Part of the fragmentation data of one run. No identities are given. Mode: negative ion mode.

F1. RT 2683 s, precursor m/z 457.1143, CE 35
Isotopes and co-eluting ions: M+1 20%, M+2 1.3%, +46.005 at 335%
410.2699 4
397.1471 22
295.1656 4
253.0876 100
252.0861 57

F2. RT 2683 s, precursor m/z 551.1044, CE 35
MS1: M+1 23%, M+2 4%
491.0124 100
446.9165 3
383.1389 44
339.0610 4
323.1333 6
278.9537 11
235.1360 11
214.9906 5
207.1103 4
167.0748 13

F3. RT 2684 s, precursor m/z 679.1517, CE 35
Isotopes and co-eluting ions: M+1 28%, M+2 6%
635.2422 100
335.2608 3

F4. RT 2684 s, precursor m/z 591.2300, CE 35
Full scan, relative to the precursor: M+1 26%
505.2136 3
429.1827 100
369.1516 27
341.1754 3
339.2184 4
267.0842 14
223.1985 6

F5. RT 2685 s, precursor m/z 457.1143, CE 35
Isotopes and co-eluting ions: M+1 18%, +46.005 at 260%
410.2151 6
397.1908 18
295.1610 6
253.0542 100
252.0796 61

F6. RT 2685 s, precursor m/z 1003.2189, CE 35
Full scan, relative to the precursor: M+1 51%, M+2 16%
985.1644 73
983.6829 34
971.3856 63
968.6643 51
959.1643 65
955.3547 50
953.5146 40
840.5531 100
802.1484 44
730.0914 39
689.2178 51
659.3910 37
630.4320 70
456.6974 41

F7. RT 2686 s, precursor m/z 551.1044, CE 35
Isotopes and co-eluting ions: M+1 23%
490.9856 100
383.0113 49
338.8838 3
323.0255 4
278.9281 8
235.1142 15
214.9606 4
207.1048 6
166.9858 13

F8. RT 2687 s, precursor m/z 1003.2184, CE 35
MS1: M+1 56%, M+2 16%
985.2473 29
971.6649 23
961.6404 39
917.2520 26
888.4646 17
840.5137 53
828.9612 100
811.6127 44
803.3739 26
802.4847 41
794.4369 67
626.6447 44
491.4158 29
477.3168 22

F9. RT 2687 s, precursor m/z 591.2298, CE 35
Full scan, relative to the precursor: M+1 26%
429.2703 100
369.2212 26
341.2530 3
339.1121 5
267.0934 12
223.1998 6

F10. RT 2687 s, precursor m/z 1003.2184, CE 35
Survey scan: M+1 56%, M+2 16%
986.5516 22
985.4868 100
984.3804 21
970.8004 11
970.0223 78
967.6327 24
960.2142 24
953.1904 16
950.7899 28
918.1887 18
812.5773 58
802.0774 54
543.3109 16
442.1206 17

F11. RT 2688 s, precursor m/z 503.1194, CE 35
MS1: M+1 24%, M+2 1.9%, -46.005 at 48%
458.1795 100
457.2193 31
254.0847 50
253.1520 52

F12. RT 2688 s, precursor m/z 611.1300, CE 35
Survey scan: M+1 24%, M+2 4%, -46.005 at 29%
550.9438 100
413.0146 61
389.1508 4
371.1732 5
368.9421 7
353.1526 11
309.0337 10
265.1667 26
237.1101 9
215.0545 7
197.1316 37
182.0507 4

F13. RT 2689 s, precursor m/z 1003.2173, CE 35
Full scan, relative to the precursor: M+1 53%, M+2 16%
985.4873 40
984.5442 29
972.7981 55
971.4482 21
958.8889 100
947.2994 27
891.9700 47
710.9946 81
483.2638 25
473.3481 35
465.3419 31
456.8926 37
336.7086 37
295.2825 22

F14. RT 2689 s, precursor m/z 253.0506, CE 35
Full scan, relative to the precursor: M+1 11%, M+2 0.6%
226.0776 17
225.0257 100
224.0450 51
223.1751 15
210.1111 16
209.1717 86
208.0530 27
207.0261 10
198.1774 14
197.0138 22
182.0502 7
181.1146 5
161.0796 4
134.9468 4

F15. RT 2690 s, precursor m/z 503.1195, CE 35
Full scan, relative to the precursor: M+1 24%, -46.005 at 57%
457.1923 100
253.1406 77

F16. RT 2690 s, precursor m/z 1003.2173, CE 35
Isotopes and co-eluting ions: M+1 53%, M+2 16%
985.9895 43
971.5576 30
970.7318 41
967.3181 100
964.3157 32
959.4788 74
943.4777 31
918.3503 44
788.4138 57
710.6594 85
679.7255 56
601.4356 35
396.8949 31
292.9926 37

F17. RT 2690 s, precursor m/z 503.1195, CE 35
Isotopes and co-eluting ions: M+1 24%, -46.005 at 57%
458.2713 70
457.1739 100
254.1665 37
253.0772 95

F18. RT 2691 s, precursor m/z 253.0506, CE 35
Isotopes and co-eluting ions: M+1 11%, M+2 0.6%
234.7843 4
226.1161 9
225.1181 100
224.0512 69
211.0565 20
210.1144 13
209.1652 52
207.9689 22
207.1042 4
197.0535 30
196.0478 12
184.9337 8
181.0742 12
167.0883 5

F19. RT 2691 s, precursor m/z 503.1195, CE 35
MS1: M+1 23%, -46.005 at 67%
457.1725 100
253.0856 79

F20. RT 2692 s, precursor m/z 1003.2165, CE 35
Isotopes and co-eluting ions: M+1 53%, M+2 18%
987.7926 52
985.6012 49
971.6570 35
960.0775 22
959.2748 52
917.3134 33
916.1465 23
841.5621 63
806.4115 22
780.2755 34
710.8091 25
660.4429 22
611.4186 21
501.0693 100

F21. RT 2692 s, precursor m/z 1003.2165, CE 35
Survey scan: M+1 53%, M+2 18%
987.4360 100
986.1514 26
961.5566 23
957.4993 24
943.6239 41
941.6124 29
930.2872 13
884.4501 87
807.7603 18
679.4855 28
635.2004 25
419.3611 21
368.4084 39
294.9857 31

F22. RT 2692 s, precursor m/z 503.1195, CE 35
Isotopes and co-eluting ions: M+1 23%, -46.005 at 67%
458.1929 94
457.2313 100
254.1471 41
253.0567 98

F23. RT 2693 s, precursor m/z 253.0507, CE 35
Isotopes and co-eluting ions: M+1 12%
226.1226 9
225.1366 100
224.1430 88
223.0917 16
211.2598 16
210.0298 17
209.1109 97
208.2383 32
198.1745 9
197.1797 27
184.9895 23
180.9653 9
134.8635 14
133.0141 9

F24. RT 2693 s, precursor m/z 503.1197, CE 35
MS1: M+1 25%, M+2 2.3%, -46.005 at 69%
457.1776 100
253.0869 77

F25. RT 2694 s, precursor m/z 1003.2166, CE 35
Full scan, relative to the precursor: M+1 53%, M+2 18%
987.1610 100
961.6583 58
960.8071 63
879.0696 70
869.3519 35
798.5732 43
714.2578 23
712.7072 30
688.8425 35
673.7368 21
605.3616 24
555.6224 18
502.2151 38
297.2513 28

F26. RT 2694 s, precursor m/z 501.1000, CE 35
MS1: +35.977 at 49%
482.5271 21
457.3604 100
453.9654 11
441.2116 13
422.9195 11
411.2629 12
399.1683 87
396.3717 16
383.3279 10
369.1597 16
357.3475 39
339.2899 50
268.2640 10
257.9809 15

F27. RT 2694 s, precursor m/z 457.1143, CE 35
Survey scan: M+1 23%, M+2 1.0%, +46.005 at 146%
397.1498 13
295.0854 5
254.0820 16
253.1059 100
252.0415 55

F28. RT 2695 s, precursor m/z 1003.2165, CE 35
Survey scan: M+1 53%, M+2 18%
986.6738 100
975.2769 17
973.9133 45
965.0239 19
961.2650 22
960.6238 83
919.3926 24
858.5482 20
679.2521 29
367.2927 21

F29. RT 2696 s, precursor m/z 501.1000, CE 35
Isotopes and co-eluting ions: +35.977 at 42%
483.3451 16
482.6648 32
470.2718 14
457.2149 100
455.2326 22
441.1819 26
431.9759 20
408.6970 12
398.9841 77
369.2004 62
357.0325 37
339.1293 29
320.2626 15
268.2268 15

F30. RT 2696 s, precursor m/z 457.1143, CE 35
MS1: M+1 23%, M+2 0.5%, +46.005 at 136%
398.2003 4
397.1975 13
295.1203 5
254.1554 14
253.0768 100
252.0730 47

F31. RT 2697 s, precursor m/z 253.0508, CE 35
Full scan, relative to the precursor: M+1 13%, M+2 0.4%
226.0912 16
225.0911 100
224.1190 69
211.0852 12
210.1145 24
209.0660 84
207.9937 22
197.0811 28
196.1018 8
185.0290 9
182.0925 8
181.0620 9
169.0852 6
134.9723 11

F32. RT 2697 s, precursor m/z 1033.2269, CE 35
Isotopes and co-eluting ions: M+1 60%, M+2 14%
1015.8241 14
1014.3092 61
1012.9447 58
1003.7056 96
946.6655 27
871.4552 50
860.8455 35
843.5710 20
783.3384 15
769.5179 100
605.5381 13

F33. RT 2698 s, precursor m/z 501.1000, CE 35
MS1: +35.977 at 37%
485.2857 13
482.5363 14
470.1574 14
457.0835 100
441.3481 17
439.2751 12
423.1440 11
405.2333 13
399.2169 100
357.2079 32
339.2636 43
320.2968 10
287.1853 47
171.9570 23

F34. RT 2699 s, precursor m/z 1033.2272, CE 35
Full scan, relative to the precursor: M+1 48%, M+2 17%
1015.5027 58
1003.8058 97
982.4252 30
871.4463 19
640.7492 100
571.2636 24
552.0778 13

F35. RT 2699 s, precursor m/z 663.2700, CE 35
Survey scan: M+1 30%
645.2957 17
631.2679 100
626.9224 5
613.3045 7
587.3802 76
569.3288 10
545.3033 7

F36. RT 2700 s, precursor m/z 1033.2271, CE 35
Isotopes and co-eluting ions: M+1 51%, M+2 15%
1014.4735 33
1003.5535 82
981.3397 71
814.5225 100
807.2439 46
538.6501 96

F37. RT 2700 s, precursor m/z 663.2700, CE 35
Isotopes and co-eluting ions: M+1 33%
645.2219 17
631.2633 100
627.0160 3
613.3798 9
587.3426 76
569.3961 12
545.3679 6

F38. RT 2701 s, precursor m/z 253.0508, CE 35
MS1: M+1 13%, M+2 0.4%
226.0431 23
225.0879 100
224.0826 81
223.0223 11
211.1208 11
210.1966 24
209.0480 70
208.2493 33
198.1652 10
197.0183 43
196.1184 11
185.1071 8
181.1140 8
135.0152 26

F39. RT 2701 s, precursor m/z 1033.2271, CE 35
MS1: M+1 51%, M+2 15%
1021.7252 81
1004.3510 98
999.9158 77
931.3641 57
891.2759 100
887.7360 22
885.3892 33
822.2483 18
701.2612 17
673.8993 17
572.4490 22
428.8923 78

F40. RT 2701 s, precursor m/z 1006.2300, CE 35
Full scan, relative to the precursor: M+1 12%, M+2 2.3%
990.7759 39
987.7362 29
987.1111 37
985.7592 97
984.7888 100
972.2568 40
961.6101 36
953.6912 25
920.5927 75
856.4093 12
849.4296 30
829.6360 31
778.2743 17
569.4779 13

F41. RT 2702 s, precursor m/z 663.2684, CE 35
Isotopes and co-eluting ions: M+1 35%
645.2202 17
631.2750 100
613.2094 8
587.3829 68
569.3187 9
545.2698 5

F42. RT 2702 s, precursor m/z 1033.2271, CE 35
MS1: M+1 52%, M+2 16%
1015.7806 6
1006.6613 67
1004.0005 55
990.3127 21
972.8252 11
902.6324 27
825.6836 35
789.7800 39
772.4748 23
694.1648 25
617.2006 9
550.4988 100
549.4506 32
386.4583 35

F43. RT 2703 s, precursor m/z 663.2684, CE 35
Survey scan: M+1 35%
646.2825 5
645.2667 16
632.2784 29
631.3143 100
613.2941 7
588.3957 21
587.3951 63
570.4639 3
569.3815 8
545.3696 5

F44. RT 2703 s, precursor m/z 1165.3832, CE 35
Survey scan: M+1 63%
1147.4976 77
1146.6426 72
1120.4218 23
1103.7836 14
1102.4347 25
1067.6521 14
1032.0409 28
1006.5823 100
1003.2498 34
1002.2451 60
664.5396 65
663.6263 24
620.1973 15
602.5448 20

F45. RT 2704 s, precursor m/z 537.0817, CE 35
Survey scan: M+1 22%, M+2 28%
519.2961 12
518.3557 32
500.6797 17
499.8641 11
456.7261 36
455.9550 7
407.3251 20
406.4925 5
369.1456 7
341.1554 10
286.2018 10
270.1926 7
268.0533 13
253.1247 100

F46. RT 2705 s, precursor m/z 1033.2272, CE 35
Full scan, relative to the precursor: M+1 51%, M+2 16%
1016.5455 62
1012.4274 33
1009.3850 15
1003.1879 100
841.3877 5
681.8557 6
515.6290 18
387.2580 11

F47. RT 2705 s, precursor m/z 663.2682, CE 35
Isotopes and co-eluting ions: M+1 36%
646.2639 5
645.2548 17
632.2507 34
631.3028 100
613.3107 8
588.3716 23
587.3967 62
570.3818 3
569.3821 7
545.3832 4

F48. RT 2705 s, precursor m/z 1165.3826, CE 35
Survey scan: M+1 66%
1147.5391 17
1146.5518 100
1129.4438 12
1128.6687 12
1102.4663 26
1062.5164 9
1007.5551 35
1006.5081 19
1005.5719 26
1002.7109 23
822.6420 24
759.6836 11
664.5114 41
663.4445 27

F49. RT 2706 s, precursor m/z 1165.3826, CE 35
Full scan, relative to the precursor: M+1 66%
1148.6172 8
1147.6436 10
1143.8687 7
1121.6057 9
1105.8932 5
1007.3392 6
1006.1705 10
963.2335 6
663.4086 100
631.2963 10
613.5322 6
595.6139 5
587.6355 4
569.3546 6

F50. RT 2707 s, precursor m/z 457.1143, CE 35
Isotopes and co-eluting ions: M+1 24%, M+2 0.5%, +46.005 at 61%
397.2285 10
295.1645 10
253.0482 100
252.0143 70

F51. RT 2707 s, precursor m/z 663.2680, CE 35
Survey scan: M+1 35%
646.3395 7
645.2699 16
632.2735 45
631.3323 100
614.2707 5
613.3025 8
588.3600 34
587.3593 60
570.3911 5
569.3636 8
545.3613 4

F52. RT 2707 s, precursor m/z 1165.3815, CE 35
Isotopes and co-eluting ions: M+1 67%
1147.5997 27
1146.4879 100
1134.1228 29
1128.7834 18
1120.3120 19
1103.6318 30
1102.5576 39
1092.6655 30
1007.5374 30
1006.6788 21
989.5227 15
822.5652 27
664.6331 17
663.3612 32

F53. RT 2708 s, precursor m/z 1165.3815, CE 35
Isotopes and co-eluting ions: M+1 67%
1006.1101 7
663.2812 100
645.2880 4
631.2838 16
613.1110 3
587.2643 15
569.3696 4

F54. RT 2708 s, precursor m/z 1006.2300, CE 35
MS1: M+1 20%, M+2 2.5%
988.4904 100
985.6512 12
976.4353 27
972.6460 12
965.6348 8
961.8972 19
957.9736 16
932.0194 16
844.4192 23
822.0980 16
775.3943 17
573.7219 6
474.4406 14
460.1892 19

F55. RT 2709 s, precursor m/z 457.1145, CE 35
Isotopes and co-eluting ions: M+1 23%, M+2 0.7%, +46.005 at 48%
397.1733 8
325.1609 3
295.1449 13
253.0621 100
252.0342 74

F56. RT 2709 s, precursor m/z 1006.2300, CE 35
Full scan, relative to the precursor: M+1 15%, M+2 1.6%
987.6439 26
986.0730 81
949.0779 55
918.5079 12
844.2396 23
826.6836 100
814.5900 24
713.5303 32
711.3345 45
579.7117 24
457.5224 35
367.9723 32
339.8892 34

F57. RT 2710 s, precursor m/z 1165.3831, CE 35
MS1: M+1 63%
1147.6885 10
1007.7002 5
1006.1873 3
663.3462 100
631.2335 19
601.2878 3
587.2811 11
569.2728 5
545.1098 4

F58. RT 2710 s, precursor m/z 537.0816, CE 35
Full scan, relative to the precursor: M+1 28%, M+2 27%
519.4623 43
518.2947 100
500.9451 18
493.3785 13
477.5305 24
407.2698 49
406.3207 27
375.4413 25
369.2850 11
341.2136 31
288.0671 10
268.0106 51
248.3016 12
224.1101 15

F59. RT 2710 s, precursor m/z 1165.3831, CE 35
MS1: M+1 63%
1149.4772 4
1148.4235 15
1133.7830 4
1007.1163 4
981.5288 4
665.0020 14
664.2877 99
663.3378 100
632.2728 11
631.4718 7
588.5530 18
587.0789 8
569.8748 5
527.6094 4

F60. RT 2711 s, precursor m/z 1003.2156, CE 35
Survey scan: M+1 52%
985.2167 100
983.9678 25
980.5161 77
971.2437 63
959.3196 17
758.2910 25
677.5419 38
549.0259 33
473.3765 83

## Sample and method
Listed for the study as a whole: food metagenome, blank sample
Acquired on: LTQ-FT (Thermo Fisher Scientific)
Sample: organism: food metagenome; food: Tofu
Data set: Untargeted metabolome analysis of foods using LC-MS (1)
